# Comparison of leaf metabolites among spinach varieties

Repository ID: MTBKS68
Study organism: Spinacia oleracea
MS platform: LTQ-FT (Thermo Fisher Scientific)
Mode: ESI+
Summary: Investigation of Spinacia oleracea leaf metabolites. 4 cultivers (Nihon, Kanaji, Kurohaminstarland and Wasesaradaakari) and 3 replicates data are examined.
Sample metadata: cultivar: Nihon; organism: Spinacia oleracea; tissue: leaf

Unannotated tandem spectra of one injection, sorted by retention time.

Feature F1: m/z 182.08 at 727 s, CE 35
136.27 264
165.12 999

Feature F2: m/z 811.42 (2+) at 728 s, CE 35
665.93 43
666.54 125
680.24 575
680.95 151
722.94 157
728.07 54
736.79 999
737.45 319
788.30 198
789.02 97
793.56 124
1065.47 54
1066.47 75
1164.50 79
1165.50 195
1166.51 61
1222.58 94
1223.57 42

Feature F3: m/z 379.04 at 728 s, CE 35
310.05 384
310.96 999

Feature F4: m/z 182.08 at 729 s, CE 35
136.26 267
165.13 999

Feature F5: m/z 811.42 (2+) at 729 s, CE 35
666.15 94
666.86 53
680.23 430
681.00 141
722.98 124
728.46 47
736.89 999
737.88 48
788.33 125
789.07 67
793.53 83
1066.46 72
1164.69 67
1165.56 177
1166.45 54
1222.69 79

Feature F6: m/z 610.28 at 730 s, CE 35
195.12 145
196.23 53
236.25 69
237.20 51
365.28 56
366.25 127
368.18 56
369.27 69
397.27 508
398.24 872
436.16 66
437.22 129
448.20 532
449.20 999
578.37 324

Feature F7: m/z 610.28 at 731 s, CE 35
195.13 195
196.13 46
236.19 68
365.13 67
366.21 131
368.22 74
369.28 121
397.22 611
398.25 999
436.26 76
437.23 108
448.23 600
449.29 991
577.51 102
578.27 360
592.05 41

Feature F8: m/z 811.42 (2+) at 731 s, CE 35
666.27 154
680.24 454
680.94 126
722.85 129
727.99 88
736.44 172
737.12 999
788.49 181
793.65 124
995.48 41
1065.49 53
1066.55 59
1164.66 71
1165.55 162
1166.47 58
1221.48 40
1222.49 82

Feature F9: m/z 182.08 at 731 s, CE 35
136.20 255
165.14 999

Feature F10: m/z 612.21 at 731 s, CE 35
195.23 166
196.15 104
237.24 68
350.16 86
366.33 86
367.36 122
368.26 92
369.25 144
370.37 84
397.24 363
398.21 673
399.19 731
400.31 348
437.29 109
438.15 171
448.34 130
449.28 542
450.16 999
451.14 600
579.25 189
580.27 154
594.33 148

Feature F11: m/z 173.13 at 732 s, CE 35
59.34 413
86.64 114
102.35 52
105.21 49
109.29 46
113.27 268
115.21 66
117.19 295
127.21 418
128.24 50
130.38 181
131.42 576
132.25 639
143.19 67
145.14 335
150.25 80
152.49 133
155.19 999
156.14 528
157.95 85
163.90 94
173.19 46

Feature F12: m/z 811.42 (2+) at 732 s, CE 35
666.47 121
680.38 618
722.89 160
727.97 57
736.70 999
737.40 305
788.53 179
793.23 58
793.94 103
1066.49 74
1164.47 77
1165.51 163
1166.63 51
1222.46 68

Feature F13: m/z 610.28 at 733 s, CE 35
195.20 172
196.26 48
236.19 70
237.23 44
365.13 62
366.24 124
368.36 70
369.20 90
397.25 591
398.24 999
436.23 102
437.25 124
448.22 639
449.20 992
577.16 47
578.29 354
591.96 43
593.25 49

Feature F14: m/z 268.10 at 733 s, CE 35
136.18 999

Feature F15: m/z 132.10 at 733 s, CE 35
86.26 999

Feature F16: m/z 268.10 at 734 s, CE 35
136.20 999

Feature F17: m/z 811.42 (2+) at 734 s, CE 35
666.21 160
666.92 55
680.21 570
680.99 145
722.81 149
723.57 42
728.19 70
736.35 269
736.96 999
737.94 55
788.52 208
793.68 71
1065.39 46
1066.39 76
1164.50 91
1165.51 171
1166.57 69
1222.55 64

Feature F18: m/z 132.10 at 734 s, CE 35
86.25 999

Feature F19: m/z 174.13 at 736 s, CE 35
60.35 93
102.23 63
114.12 526
115.20 133
118.35 261
128.23 489
130.39 75
132.11 999
137.77 77
142.05 81
144.99 299
146.04 495
150.99 241
152.26 303
153.54 547
156.17 961
157.29 199
160.03 76
161.95 229
162.80 95
165.35 130
168.07 154

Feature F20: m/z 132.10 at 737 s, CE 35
86.26 999

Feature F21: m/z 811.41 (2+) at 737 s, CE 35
665.83 47
666.51 151
680.22 552
680.93 139
722.84 118
723.60 56
728.32 40
736.76 999
737.46 295
788.51 235
793.65 75
1065.45 41
1066.48 72
1164.63 112
1165.57 158
1166.57 52
1222.55 78

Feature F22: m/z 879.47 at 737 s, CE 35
667.65 313
711.05 321
712.28 774
830.46 999

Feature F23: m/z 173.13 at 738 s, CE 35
59.47 425
75.31 83
87.32 87
100.33 142
104.28 143
113.30 347
114.37 124
115.13 137
117.15 242
127.14 593
130.40 440
131.38 612
132.19 713
141.11 80
143.03 129
145.20 564
150.20 121
152.29 509
155.15 999
156.23 643
163.77 174
164.78 159

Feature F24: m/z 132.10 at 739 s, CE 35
86.29 999

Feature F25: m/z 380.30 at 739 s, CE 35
249.03 201
311.93 999

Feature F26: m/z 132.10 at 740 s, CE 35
86.28 999

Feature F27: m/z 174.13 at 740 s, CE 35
114.30 575
118.34 245
128.22 999
129.27 180
130.32 152
131.34 262
132.19 897
132.99 114
143.70 268
145.29 263
146.33 301
150.95 210
152.22 288
153.40 646
156.23 802
157.21 263
159.14 42
161.83 114
164.49 194
165.38 251
168.06 84
174.07 63

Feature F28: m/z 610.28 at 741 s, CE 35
195.14 104
196.20 48
236.13 61
365.32 69
366.31 98
368.18 67
369.29 89
397.24 408
398.32 999
436.42 61
437.23 100
448.25 438
449.22 914
578.33 353

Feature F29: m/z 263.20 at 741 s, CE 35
86.30 68
132.25 999
133.36 46
140.35 44
148.18 94
182.34 42
183.25 59
189.39 94
191.35 50
203.81 74
207.08 163
217.07 519
219.04 46
221.98 91
227.40 42
235.11 80
239.81 71
240.70 145
242.35 42
245.12 861
246.09 54
254.31 74

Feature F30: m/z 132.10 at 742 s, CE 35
86.26 999

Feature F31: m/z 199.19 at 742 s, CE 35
60.31 87
72.32 230
89.27 104
114.22 589
128.22 999
131.26 109
182.21 733

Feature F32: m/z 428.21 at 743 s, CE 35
132.28 999
135.25 154
185.24 164
296.80 118
314.92 122

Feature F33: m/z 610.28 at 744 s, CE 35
195.18 182
196.21 52
236.15 92
365.16 99
366.19 120
368.18 104
369.19 66
397.19 780
398.19 788
436.29 121
437.17 77
448.19 999
449.16 828
577.18 120
578.20 330
592.25 52

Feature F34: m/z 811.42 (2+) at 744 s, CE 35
666.26 121
666.92 49
680.34 612
722.78 144
728.23 61
736.42 154
737.14 999
788.57 233
793.69 77
1065.46 58
1066.44 93
1164.58 97
1165.51 156
1166.55 62
1221.56 41
1222.56 56
1223.50 46

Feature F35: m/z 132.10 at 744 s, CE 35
86.26 999

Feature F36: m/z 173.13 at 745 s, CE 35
59.36 248
74.31 57
77.34 57
86.26 79
99.29 102
111.05 64
113.22 120
114.89 109
117.19 209
127.21 359
130.25 254
131.25 484
132.16 903
141.18 61
145.16 267
150.17 202
152.06 768
152.75 184
155.14 999
156.29 512
161.19 381
164.35 420

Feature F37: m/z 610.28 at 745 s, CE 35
195.16 153
196.14 51
236.18 69
237.25 52
365.20 99
366.21 111
368.18 78
369.28 80
397.23 515
398.26 999
436.13 58
437.14 126
448.21 506
449.26 982
577.74 104
578.39 257

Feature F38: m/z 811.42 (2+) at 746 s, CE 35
666.23 112
666.90 47
680.35 754
722.80 180
727.95 42
736.78 999
737.47 299
788.46 218
793.62 143
1065.57 56
1066.41 83
1164.50 76
1165.48 260
1166.55 82
1221.67 44
1222.50 53

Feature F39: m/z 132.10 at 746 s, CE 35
86.27 999

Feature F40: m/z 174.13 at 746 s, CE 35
100.23 94
114.30 704
117.36 88
118.23 211
128.27 427
129.57 134
131.44 224
132.25 605
133.14 168
143.80 198
145.25 168
146.25 340
151.01 232
152.27 425
153.31 668
156.06 999
157.13 280
161.21 52
162.25 312
164.74 328
165.39 140
174.08 111

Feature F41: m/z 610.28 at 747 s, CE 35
195.19 140
196.21 65
236.23 78
365.25 96
366.31 116
368.28 74
369.29 108
397.20 576
398.23 999
436.28 100
437.24 113
448.20 576
449.21 941
577.35 61
578.24 340
592.21 44

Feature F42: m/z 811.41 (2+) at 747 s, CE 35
665.95 51
666.55 162
680.25 576
681.02 186
723.02 173
728.48 56
736.71 999
737.44 419
788.36 169
793.57 120
995.51 51
1066.54 98
1164.55 69
1165.59 167
1166.64 43
1222.53 86

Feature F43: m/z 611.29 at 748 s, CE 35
195.19 142
196.16 78
236.25 65
237.12 61
365.29 82
366.25 62
367.15 135
368.24 61
369.20 97
370.24 142
397.25 494
398.26 758
399.19 784
436.19 58
437.25 98
438.23 157
448.19 214
449.18 689
450.14 999
578.16 80
579.30 487
593.44 42

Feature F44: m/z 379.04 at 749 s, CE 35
310.00 307
310.94 999

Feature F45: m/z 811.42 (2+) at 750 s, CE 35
666.30 203
680.29 662
681.38 48
722.96 179
728.09 83
736.76 999
737.54 340
788.32 206
788.95 83
793.75 126
994.59 42
1066.52 72
1164.62 117
1165.58 187
1166.59 72
1222.51 82

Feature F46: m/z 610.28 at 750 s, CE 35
195.23 136
196.25 69
236.27 71
365.26 67
366.21 92
368.22 52
369.21 104
397.23 438
398.32 999
435.24 51
436.18 70
437.22 123
448.24 385
449.21 989
577.75 71
578.39 275

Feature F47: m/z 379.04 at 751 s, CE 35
309.97 306
310.95 999

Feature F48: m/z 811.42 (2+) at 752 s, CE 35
666.28 123
667.04 46
680.22 500
681.03 153
722.75 113
723.44 47
727.72 41
736.86 999
737.89 41
788.53 223
793.71 81
995.43 45
1066.47 63
1164.54 81
1165.44 165
1166.49 60
1222.52 77

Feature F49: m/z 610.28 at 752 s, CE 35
195.14 164
196.14 46
236.18 91
365.16 66
366.22 126
367.61 61
368.24 61
369.30 82
397.22 534
398.22 999
436.32 99
437.24 118
448.22 603
449.22 960
578.32 323

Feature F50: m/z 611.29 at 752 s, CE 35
195.13 123
196.22 61
197.31 48
236.23 74
365.19 101
366.19 71
367.20 87
368.26 51
369.32 98
370.33 74
397.22 356
398.22 614
399.33 753
436.27 60
437.19 67
438.29 111
448.21 216
449.24 602
450.28 999
578.22 84
579.30 413
593.26 62

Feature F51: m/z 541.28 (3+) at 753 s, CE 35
491.29 102
497.77 57
509.60 98
525.77 90
582.59 42
679.98 82
736.29 999
736.91 673

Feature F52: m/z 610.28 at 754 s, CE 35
195.20 157
196.22 48
236.30 92
237.31 41
365.24 80
366.31 141
368.17 77
369.25 91
397.26 604
398.22 971
436.16 75
437.12 87
448.21 600
449.20 999
578.32 352
592.21 54
593.17 41

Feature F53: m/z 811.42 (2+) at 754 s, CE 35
666.20 130
679.82 99
680.46 492
722.90 144
728.08 69
736.88 999
788.31 135
789.10 60
793.32 57
794.03 63
802.09 43
995.44 44
1065.39 43
1066.49 53
1164.43 57
1165.47 160
1166.48 55
1222.53 63

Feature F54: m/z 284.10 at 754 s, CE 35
152.16 999

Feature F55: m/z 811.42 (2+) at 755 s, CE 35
666.28 174
680.23 522
680.96 174
723.22 138
728.07 70
736.74 999
737.44 278
788.44 220
793.51 124
1065.48 46
1066.44 88
1164.50 100
1165.55 169
1166.48 66
1221.40 45
1222.53 85

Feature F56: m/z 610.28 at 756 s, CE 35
195.14 160
196.20 56
236.11 93
365.20 81
366.23 140
368.22 81
369.24 114
397.19 689
398.20 931
436.16 89
437.16 112
448.17 671
449.15 999
577.18 73
578.31 347

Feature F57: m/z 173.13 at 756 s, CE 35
59.25 135
69.43 58
91.38 52
99.32 105
113.25 91
114.17 88
117.10 170
127.18 308
130.27 283
131.30 437
132.24 980
137.18 59
143.20 52
145.27 287
150.07 104
152.13 999
152.74 532
155.15 687
156.14 642
160.79 180
161.48 124
164.06 217

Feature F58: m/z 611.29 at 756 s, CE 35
174.22 44
195.14 137
196.22 83
197.24 46
236.26 57
365.40 64
366.30 84
367.26 83
368.16 74
369.19 86
370.26 59
397.19 388
398.26 657
399.27 856
437.24 103
438.26 120
448.31 231
449.20 638
450.22 999
578.16 52
579.35 406
593.11 67

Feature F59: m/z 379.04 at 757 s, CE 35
310.00 332
310.96 999

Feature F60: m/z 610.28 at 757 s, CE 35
195.24 208
196.19 59
224.02 48
236.28 99
237.28 45
365.25 101
366.25 146
368.25 113
369.19 104
397.24 875
398.21 999
436.18 95
437.18 116
448.20 788
449.28 999
577.44 168
578.34 346
592.19 45
593.26 47

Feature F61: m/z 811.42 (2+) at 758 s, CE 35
666.34 239
679.81 121
680.43 633
722.79 155
723.47 70
728.32 60
736.81 999
737.44 394
788.41 194
793.67 109
1065.61 48
1066.56 80
1164.58 107
1165.57 178
1166.59 81
1222.41 74

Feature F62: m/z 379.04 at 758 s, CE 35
309.99 322
310.98 999

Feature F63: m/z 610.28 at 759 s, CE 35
195.18 136
196.26 68
236.25 64
349.33 41
365.31 65
366.32 133
368.27 74
369.24 122
397.22 548
398.18 999
436.27 71
437.12 128
448.15 460
449.18 998
578.20 330
592.19 52
